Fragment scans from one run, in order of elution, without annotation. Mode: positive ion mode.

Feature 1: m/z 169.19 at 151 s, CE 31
151.11 100

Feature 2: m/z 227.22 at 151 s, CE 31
100.13 6
209.16 100
210.18 4

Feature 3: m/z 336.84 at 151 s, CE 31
188.21 8
195.24 8
264.22 13
275.33 7
277.06 11
278.19 25
290.17 21
291.15 24
292.38 20
293.06 18
294.17 16
295.19 100
304.29 9
307.22 9
308.17 12
309.06 21
310.15 20
318.25 19
319.20 54
320.06 30
321.18 9
328.87 8

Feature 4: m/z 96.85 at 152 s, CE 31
55.16 25
69.08 100
79.36 15

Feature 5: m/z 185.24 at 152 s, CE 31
110.10 100
167.09 30

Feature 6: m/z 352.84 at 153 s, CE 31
122.19 12
123.16 15
162.17 10
185.20 10
202.07 32
203.04 11
214.05 57
215.16 28
215.99 34
233.03 11
234.06 12
282.26 12
294.12 45
295.34 12
307.24 11
308.17 18
311.16 100
324.03 16
333.37 14
334.32 20
335.11 20
336.28 11

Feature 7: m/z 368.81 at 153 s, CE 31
110.15 7
184.20 8
185.18 100
257.39 6
281.01 12
284.27 7
295.11 14
298.34 8
309.16 6
323.04 12
324.35 19
325.12 6
337.46 20
338.18 47
339.23 61
341.16 40
342.03 7
349.08 8
350.08 24
351.20 14
360.47 14
361.36 8

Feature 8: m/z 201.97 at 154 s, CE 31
76.15 5
102.21 3
111.11 6
127.06 9
129.04 18
141.06 3
142.13 14
143.13 13
155.21 9
156.11 13
157.12 9
159.08 100
160.12 21
166.12 3
169.00 4
171.97 4
173.14 7
174.15 4
175.14 3
183.16 26
184.10 41
185.04 22

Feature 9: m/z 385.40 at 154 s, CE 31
201.19 10
231.13 19
237.97 18
239.06 11
252.12 26
253.37 11
254.90 100
256.96 20
324.33 11
338.28 15
339.18 11
339.99 22
341.16 48
342.11 24
357.24 11
366.07 46
367.04 55
368.19 35
369.09 17
375.95 15
377.28 14
385.14 17

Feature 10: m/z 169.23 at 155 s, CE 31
150.19 13
151.17 100

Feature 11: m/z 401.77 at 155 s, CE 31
194.21 19
217.05 19
221.10 15
241.15 16
250.22 15
251.25 31
283.23 31
286.28 15
330.16 41
341.08 23
355.31 20
356.06 23
357.26 23
358.18 22
359.16 24
360.24 71
372.29 14
374.13 14
378.64 14
383.15 52
384.05 100
384.98 92

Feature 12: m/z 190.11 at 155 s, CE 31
144.06 8
171.98 100
173.09 10
190.07 21

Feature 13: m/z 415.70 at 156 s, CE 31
288.13 7
328.10 10
339.76 12
341.91 9
343.15 10
355.36 18
356.11 100
357.24 7
369.06 9
370.00 8
370.78 12
371.77 14
372.60 10
384.10 10
385.42 12
388.24 9
396.09 14
397.13 37
398.17 79
399.17 71
403.44 11
406.44 11

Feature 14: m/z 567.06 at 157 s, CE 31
177.17 6
205.10 5
333.20 6
511.51 100
512.62 3
515.78 14
549.10 5
557.94 6

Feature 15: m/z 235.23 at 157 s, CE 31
86.16 100
87.15 4

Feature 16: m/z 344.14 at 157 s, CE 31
327.19 100

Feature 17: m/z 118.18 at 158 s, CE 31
72.12 100

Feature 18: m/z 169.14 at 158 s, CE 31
150.09 17
151.11 100

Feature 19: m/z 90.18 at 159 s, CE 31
60.99 15
61.94 64
72.04 100
73.13 3

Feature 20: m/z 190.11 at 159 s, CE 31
144.09 8
171.99 100
172.98 11
190.06 24

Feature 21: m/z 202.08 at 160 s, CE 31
154.12 5
155.11 31
156.05 100
157.12 6
184.00 3
185.04 9

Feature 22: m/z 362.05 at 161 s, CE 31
344.09 100

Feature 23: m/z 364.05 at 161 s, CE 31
345.14 52
346.09 100

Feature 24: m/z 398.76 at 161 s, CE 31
156.10 26
200.05 40
243.96 25
244.96 19
245.99 100
263.41 14
264.05 18
307.25 44
308.20 17
309.53 19
311.36 16
324.96 15
334.12 15
352.18 40
353.25 29
354.14 58
362.04 18
371.50 19
372.24 41
379.47 25
380.23 42
380.94 20

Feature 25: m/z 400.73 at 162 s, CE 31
154.06 11
156.16 10
200.07 100
201.07 8
202.05 90

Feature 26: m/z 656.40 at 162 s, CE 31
245.02 5
528.28 3
563.12 4
569.41 4
591.08 4
595.45 23
623.21 9
630.30 5
636.78 4
638.73 3
643.19 10
644.79 100
647.40 7

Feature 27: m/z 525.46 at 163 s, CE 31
156.26 4
181.08 4
217.15 12
244.95 26
246.05 3
319.16 5
323.16 3
340.98 4
359.16 4
416.10 5
427.21 11
473.07 3
476.56 13
483.88 100
502.30 4
504.51 4
506.49 5
510.94 4
511.56 68
512.51 5
514.79 29
515.81 21

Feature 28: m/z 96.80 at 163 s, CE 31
54.97 29
67.13 11
69.09 83
79.12 100
96.85 10

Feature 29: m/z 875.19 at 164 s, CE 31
546.14 14
663.94 20
664.64 27
674.34 13
691.29 17
720.63 19
755.57 15
761.31 12
793.49 62
817.51 19
823.03 100
823.79 47
826.07 25
828.80 15
829.65 14
830.39 23
836.16 17
836.78 37
853.33 40
857.16 18
862.64 29
863.33 48

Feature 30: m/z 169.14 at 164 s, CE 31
150.16 32
151.15 100
152.10 12

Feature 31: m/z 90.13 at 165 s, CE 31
60.78 13
61.96 71
71.51 3
72.11 100

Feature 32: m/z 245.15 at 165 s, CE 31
227.13 100

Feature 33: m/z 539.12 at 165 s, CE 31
377.22 100

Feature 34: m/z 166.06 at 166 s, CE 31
119.19 6
120.13 100
121.10 3
123.16 12
133.01 24
133.99 10
134.97 6
136.00 3
137.10 10
138.13 39
147.10 6
148.10 13
149.11 72

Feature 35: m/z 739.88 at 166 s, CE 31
235.16 20
263.06 18
560.06 5
569.35 13
578.17 9
614.16 5
623.66 6
644.67 88
645.60 11
663.99 15
665.20 8
669.92 38
674.24 100
675.39 12
681.57 38
682.33 12
687.29 14
692.19 6
698.90 13
705.78 5
726.40 8
728.33 7

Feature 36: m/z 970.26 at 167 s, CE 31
890.26 17
916.48 22
917.25 22
918.29 15
924.13 16
926.23 48
929.18 22
929.90 78
931.04 22
936.67 20
937.45 16
938.42 18
940.42 77
943.49 60
944.20 100
945.00 15
947.37 58
954.11 25
956.10 20
957.52 36
958.39 19
959.56 48

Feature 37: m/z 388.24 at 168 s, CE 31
371.28 100

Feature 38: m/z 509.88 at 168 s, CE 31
177.10 27
178.25 4
205.04 24
333.10 14
449.41 8
454.43 100
458.76 83
495.83 5
501.14 9

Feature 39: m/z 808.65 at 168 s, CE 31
677.16 9
764.50 15
767.61 13
771.99 34
774.83 25
775.53 15
776.44 19
778.83 11
780.74 10
781.80 22
782.79 10
783.94 56
785.08 17
786.85 100
787.75 10
789.47 21
792.34 15
794.80 34
795.79 21
796.81 27
798.20 20
799.54 19

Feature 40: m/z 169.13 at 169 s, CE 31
141.13 3
150.10 35
151.09 100

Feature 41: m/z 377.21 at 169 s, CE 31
243.12 100
244.12 11
359.18 14

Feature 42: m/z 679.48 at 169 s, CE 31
205.03 6
333.10 9
437.22 5
550.08 14
559.59 5
562.51 6
568.64 33
569.51 4
599.53 41
605.30 100
605.97 83
607.08 5
611.23 11
633.61 18
634.58 4
660.14 4
661.23 4
662.34 3
664.09 4
666.09 4
667.64 34

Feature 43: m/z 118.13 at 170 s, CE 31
72.10 100

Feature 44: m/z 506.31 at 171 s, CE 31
177.11 25
205.03 26
206.10 3
333.11 14
449.30 4
450.93 100
455.29 76
488.35 5
492.16 6
497.47 10

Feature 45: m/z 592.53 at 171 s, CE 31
217.05 5
245.05 17
416.18 5
484.02 6
526.83 7
527.97 5
531.46 24
536.19 3
545.00 3
546.20 4
553.19 7
559.41 100
563.19 9
572.94 4
574.46 3
579.31 30
583.54 34

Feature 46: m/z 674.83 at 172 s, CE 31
205.10 4
333.12 8
430.42 5
542.83 9
543.45 5
557.75 3
563.98 32
594.64 12
595.25 10
599.51 5
600.82 100
601.62 17
606.59 18
628.88 10
629.53 4
657.09 3
658.76 3
659.44 3
662.82 14
663.68 4

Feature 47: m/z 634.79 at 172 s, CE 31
214.16 13
377.19 29
431.26 17
448.22 11
459.28 16
476.18 25
483.88 100
511.49 38
515.72 15
530.19 10
547.24 25
552.57 15
555.60 18
566.83 19
576.17 10
592.86 12
595.46 19
606.44 10
617.13 11
622.60 22
623.54 39
624.59 10

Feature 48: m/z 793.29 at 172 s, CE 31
377.16 41
378.24 7
431.20 15
448.13 10
476.16 19
530.15 7
547.29 8
644.74 100
663.82 10
681.62 29
687.32 22
735.36 9
736.28 24
737.20 7
739.82 77
755.36 62
756.24 21
768.17 13
768.80 10
779.77 15
780.90 8
784.27 11

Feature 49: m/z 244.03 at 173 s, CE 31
197.99 100
199.00 7
226.91 10

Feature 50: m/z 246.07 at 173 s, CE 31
199.20 12
200.01 100
201.07 6
228.94 9

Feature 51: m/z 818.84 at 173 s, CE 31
377.19 10
478.11 13
559.16 21
560.24 11
577.16 15
630.38 8
644.68 61
645.59 10
648.33 9
681.83 17
687.42 17
698.95 9
736.44 16
755.49 49
763.55 26
764.40 9
768.39 100
769.29 15
793.34 59
794.07 26
794.99 7
805.68 10

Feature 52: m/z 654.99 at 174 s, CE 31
201.01 6
377.26 5
478.16 9
483.94 29
511.55 8
515.80 6
552.73 6
559.14 11
560.21 7
566.86 8
569.28 5
577.23 8
595.44 9
606.00 5
611.21 6
614.83 10
623.15 5
627.75 11
630.24 7
631.28 5
644.46 81
645.07 100

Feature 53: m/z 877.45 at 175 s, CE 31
518.00 65
600.13 18
665.45 35
666.13 27
693.35 79
694.25 25
699.11 22
717.19 52
726.31 100
727.01 42
783.75 22
791.85 95
813.70 18
815.40 20
824.63 38
825.44 22
830.84 89
832.82 51
840.69 35
841.46 22
852.64 26
863.31 33

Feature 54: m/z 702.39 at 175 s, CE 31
414.17 6
444.87 4
513.27 7
518.05 11
568.32 4
592.49 9
599.61 8
600.43 3
641.67 8
644.52 5
649.66 11
657.13 4
658.29 4
661.01 4
665.20 100
666.13 53
667.26 10
672.92 3
682.54 19
684.15 20
687.41 9
693.15 15

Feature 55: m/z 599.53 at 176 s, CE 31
217.13 8
245.11 17
359.09 3
416.06 4
493.48 4
533.97 7
538.37 26
539.14 5
545.12 3
546.21 5
561.68 3
562.37 5
563.06 10
566.06 5
568.11 4
568.75 100
586.28 33
590.51 30

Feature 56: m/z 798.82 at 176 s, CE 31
416.11 14
528.18 11
550.00 13
563.15 16
606.43 12
673.23 13
674.29 18
691.21 22
711.35 22
712.01 14
717.34 46
718.17 19
739.19 23
752.70 16
753.42 19
754.49 24
755.23 11
760.14 22
760.86 18
780.93 11
783.77 17
787.18 100

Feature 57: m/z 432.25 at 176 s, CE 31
415.16 100

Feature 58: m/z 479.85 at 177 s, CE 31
217.19 3
245.15 7
259.57 5
268.25 12
282.01 3
323.78 3
328.71 6
332.09 4
337.69 17
346.17 47
346.86 19
416.17 9
426.85 100
449.30 4
454.12 4
454.75 7
458.79 11
469.15 10

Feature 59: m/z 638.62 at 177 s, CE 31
245.13 7
415.26 5
488.49 9
529.13 7
534.97 6
542.75 6
557.97 18
564.13 100
568.16 5
569.16 19
586.37 9
591.52 22
595.81 25
596.68 5
599.54 5
600.68 44
601.40 32
606.66 24
609.48 6
613.53 17
625.08 7
629.57 19

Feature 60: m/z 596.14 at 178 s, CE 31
217.17 8
244.98 19
359.13 4
416.13 8
488.58 11
526.50 3
528.17 3
530.44 7
534.87 28
543.18 7
545.17 4
546.13 3
558.27 6
562.89 14
563.53 7
564.14 100
567.86 4
568.79 4
576.31 4
582.58 28
583.31 8
586.94 39

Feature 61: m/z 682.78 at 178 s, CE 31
235.23 51
236.22 11
263.02 45
334.22 10
449.32 18
493.17 10
550.05 12
560.19 8
562.42 18
568.66 100
578.26 14
605.53 53
606.71 10
608.39 10
611.25 11
612.70 32
617.20 52
642.07 17
648.33 12
649.04 9
660.31 29
673.57 31

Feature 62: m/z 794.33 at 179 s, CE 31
528.16 11
543.05 27
546.19 16
563.19 21
599.69 12
656.04 13
673.30 9
674.38 31
691.25 26
706.84 27
712.76 65
732.05 15
742.83 11
743.91 10
748.33 31
749.58 36
750.28 28
755.53 28
767.47 11
776.74 18
782.27 100
783.03 45

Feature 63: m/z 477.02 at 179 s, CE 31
217.20 3
245.17 5
259.39 6
268.15 8
268.89 4
323.60 3
329.10 3
332.24 5
337.67 26
346.15 48
346.80 14
350.19 3
416.08 7
419.01 4
423.34 100
424.73 4
426.69 4
449.35 4
450.62 6
451.25 4
455.40 10
466.38 8

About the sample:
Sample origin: Rattus norvegicus
Acquired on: Thermo Q Exactive Orbitrap
Study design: Study of cerebral metabolite pools in rat brain after acute cocaine injection and after withdrawal following repeated cocaine, compared with controls.
Sample: material: brain tissue; method: positive mode, reversed phase C18-PFP; chromatography: Reversed phase; ACE Excel 2 C18-PFP (100 x 2.1mm, 2um)
Title: Cocaine administration and withdrawal
